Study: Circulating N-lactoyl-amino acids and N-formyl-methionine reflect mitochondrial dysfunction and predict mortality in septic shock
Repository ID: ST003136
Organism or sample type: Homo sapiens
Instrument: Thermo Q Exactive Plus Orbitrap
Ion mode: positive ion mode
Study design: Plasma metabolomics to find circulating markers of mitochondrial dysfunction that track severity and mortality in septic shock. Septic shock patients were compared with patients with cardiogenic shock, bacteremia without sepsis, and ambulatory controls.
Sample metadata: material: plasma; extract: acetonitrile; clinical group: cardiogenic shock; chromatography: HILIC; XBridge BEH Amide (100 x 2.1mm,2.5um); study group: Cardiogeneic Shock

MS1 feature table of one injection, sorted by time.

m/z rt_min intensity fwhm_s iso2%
239.136 6.36 3.5e4 6 -
170.086 6.38 2.1e5 9 -
146.118 6.38 1.9e5 19 -
204.123 6.38 1.1e5 22 -
143.154 6.38 6.1e4 6 -
330.098 6.38 5.0e4 5 -
264.090 6.38 3.7e4 9 -
124.087 6.40 5.9e5 18 -
263.124 6.40 3.8e5 7 -
194.033 6.40 2.1e5 12 -
170.085 6.40 2.0e5 12 -
392.116 6.40 2.0e5 10 -
163.116 6.40 1.6e5 21 -
122.071 6.40 1.1e5 22 -
90.091 6.40 9.0e4 21 -
180.898 6.40 8.8e4 5 -
395.117 6.40 8.6e4 10 -
158.916 6.40 8.1e4 5 -
116.107 6.40 6.1e4 21 -
82.052 6.40 5.9e4 18 -
501.198 6.40 3.9e4 10 -
359.124 6.42 1.4e5 12 -
157.074 6.42 1.2e5 13 -
81.045 6.42 1.1e5 106 -
153.158 6.42 9.2e4 18 -
430.161 6.42 7.1e4 12 -
111.055 6.45 3.0e5 62 -
125.071 6.45 2.9e5 22 -
257.074 6.45 2.9e5 13 -
250.892 6.45 1.2e5 7 -
279.056 6.45 1.1e5 7 -
257.062 6.45 1.1e5 10 -
229.129 6.45 1.1e5 11 -
380.874 6.45 8.4e4 6 -
290.884 6.45 7.2e4 6 -
301.038 6.45 7.0e4 6 -
145.133 6.45 7.0e4 12 -
76.076 6.45 6.2e4 21 -
446.846 6.45 6.1e4 6 -
232.129 6.45 5.7e4 5 -
323.020 6.45 5.1e4 5 -
424.864 6.45 4.7e4 6 -
170.019 6.45 4.6e4 11 -
245.113 6.45 4.2e4 7 -
142.098 6.45 4.0e4 16 -
144.102 6.47 7.0e5 22 -
337.153 6.47 1.3e5 10 -
399.127 6.47 9.7e4 7 -
191.066 6.47 9.6e4 11 -
184.920 6.47 7.6e4 7 -
349.110 6.47 6.2e4 6 -
89.042 6.47 4.5e4 11 -
188.176 6.49 5.9e4 11 -
288.004 6.49 4.2e4 15 -
365.203 6.51 4.0e5 6 -
246.923 6.51 3.8e5 9 -
346.020 6.51 3.7e5 7 -
204.913 6.51 3.5e5 9 -
371.223 6.51 1.6e5 7 -
270.885 6.51 1.5e5 4 -
299.135 6.51 1.5e5 9 -
286.916 6.51 1.4e5 4 -
145.097 6.51 1.2e5 7 -
310.877 6.51 9.2e4 9 -
352.887 6.51 9.0e4 6 -
328.926 6.51 8.5e4 4 -
478.980 6.51 8.4e4 7 -
368.002 6.51 7.3e4 6 -
342.016 6.51 5.9e4 7 -
99.067 6.51 5.8e4 21 -
500.962 6.51 5.3e4 7 -
151.070 6.51 5.0e4 9 -
135.080 6.51 4.5e4 18 -
160.097 6.51 4.0e4 16 -
102.055 6.53 3.4e5 13 -
205.118 6.53 1.8e5 21 -
371.187 6.53 1.5e5 11 -
93.065 6.53 1.5e5 77 -
90.055 6.53 1.3e5 22 -
375.187 6.53 8.1e4 9 -
87.055 6.53 6.0e4 21 -
194.102 6.53 5.9e4 9 -
136.076 6.53 5.7e4 18 -
126.055 6.53 5.1e4 21 -
182.081 6.53 4.9e4 17 -
382.837 6.55 8.6e5 6 -
84.044 6.55 7.1e5 22 -
132.065 6.55 7.0e5 5 -
183.965 6.55 3.7e5 6 -
137.983 6.55 3.7e5 5 -
502.786 6.55 3.3e5 6 -
278.862 6.55 2.9e5 6 -
435.016 6.55 2.6e5 6 -
74.096 6.55 2.5e5 22 -
148.060 6.55 2.5e5 21 -
264.884 6.55 2.3e5 6 -
169.060 6.55 2.3e5 10 -
104.071 6.55 2.1e5 24 -
205.082 6.55 2.0e5 7 -
364.171 6.55 2.0e5 5 -
240.906 6.55 2.0e5 6 -
217.082 6.55 1.7e5 6 -
257.932 6.55 1.7e5 5 -
144.934 6.55 1.6e5 6 -
524.768 6.55 1.5e5 6 -
134.045 6.55 1.4e5 21 -
622.735 6.55 1.4e5 5 -
413.034 6.55 1.3e5 6 -
109.060 6.55 1.3e5 25 -
120.066 6.55 1.2e5 19 -
286.103 6.55 1.2e5 7 -
384.832 6.55 1.1e5 6 -
133.061 6.55 1.1e5 22 -
377.881 6.55 1.1e5 4 -
213.087 6.55 1.1e5 5 -
133.028 6.55 1.0e5 4 -
192.050 6.55 1.0e5 6 -
309.129 6.55 9.8e4 9 -
152.071 6.55 9.6e4 132 -
617.780 6.55 9.3e4 4 -
106.050 6.55 9.2e4 21 -
497.094 6.55 8.5e4 5 -
115.050 6.55 8.3e4 18 -
337.142 6.55 8.2e4 9 -
518.760 6.55 8.0e4 5 -
101.079 6.55 7.6e4 22 -
338.165 6.55 7.4e4 19 -
764.666 6.55 7.3e4 5 -
644.717 6.55 6.5e4 5 -
315.149 6.55 6.1e4 6 -
305.146 6.55 5.9e4 6 -
348.070 6.55 5.6e4 17 -
117.074 6.55 5.3e4 14 -
274.093 6.55 5.3e4 5 -
238.092 6.55 5.1e4 5 -
101.035 6.55 5.0e4 17 -
154.061 6.55 4.9e4 11 -
696.896 6.55 4.8e4 5 -
199.180 6.55 4.7e4 18 -
782.568 6.55 4.7e4 19 -
314.146 6.55 4.6e4 17 -
143.938 6.55 4.6e4 5 -
554.966 6.55 4.5e4 5 -
175.108 6.55 4.4e4 9 -
195.088 6.55 4.3e4 12 -
214.090 6.55 4.2e4 18 -
576.946 6.55 4.1e4 6 -
439.983 6.55 4.1e4 5 -
149.056 6.55 4.0e4 9 -
250.987 6.55 4.0e4 10 -
810.599 6.55 3.6e4 14 -
284.870 6.57 5.6e5 7 -
88.076 6.57 5.4e5 21 -
191.102 6.57 4.8e5 16 -
132.077 6.57 3.5e5 18 -
118.123 6.57 3.3e5 21 -
317.056 6.57 2.9e5 18 -
157.061 6.57 2.8e5 18 -
404.819 6.57 2.7e5 7 -
135.096 6.57 2.5e5 17 -
171.076 6.57 2.0e5 22 -
158.912 6.57 1.9e5 6 -
194.118 6.57 1.9e5 18 -
398.811 6.57 1.7e5 6 -
456.998 6.57 1.7e5 9 -
231.097 6.57 1.2e5 9 -
141.066 6.57 1.0e5 48 -
108.056 6.57 1.0e5 18 -
144.982 6.57 1.0e5 11 -
128.071 6.57 9.9e4 22 -
136.062 6.57 9.0e4 16 -
363.223 6.57 8.8e4 7 -
91.054 6.57 8.7e4 21 -
146.081 6.57 7.7e4 18 -
214.032 6.57 7.1e4 7 -
420.792 6.57 6.8e4 6 -
546.750 6.57 6.5e4 6 -
286.865 6.57 5.4e4 6 -
145.105 6.57 5.3e4 19 -
230.115 6.57 5.3e4 9 -
89.035 6.57 5.0e4 7 -
166.086 6.57 4.7e4 10 -
279.159 6.57 4.4e4 21 -
279.102 6.57 4.2e4 6 -
89.071 6.57 4.1e4 19 -
140.082 6.57 3.7e4 17 -
143.118 6.59 8.5e5 10 -
75.055 6.59 2.9e5 18 -
180.894 6.59 1.9e5 9 -
100.112 6.59 1.8e5 23 -
426.801 6.59 1.2e5 6 -
300.844 6.59 1.1e5 7 -
172.172 6.59 7.6e4 23 -
322.825 6.59 6.7e4 7 -
100.039 6.59 5.9e4 18 -
84.081 6.59 5.8e4 18 -
568.731 6.59 4.3e4 6 -
540.742 6.59 4.3e4 5 -
125.090 6.59 3.7e4 19 -
122.081 6.61 5.8e5 19 -
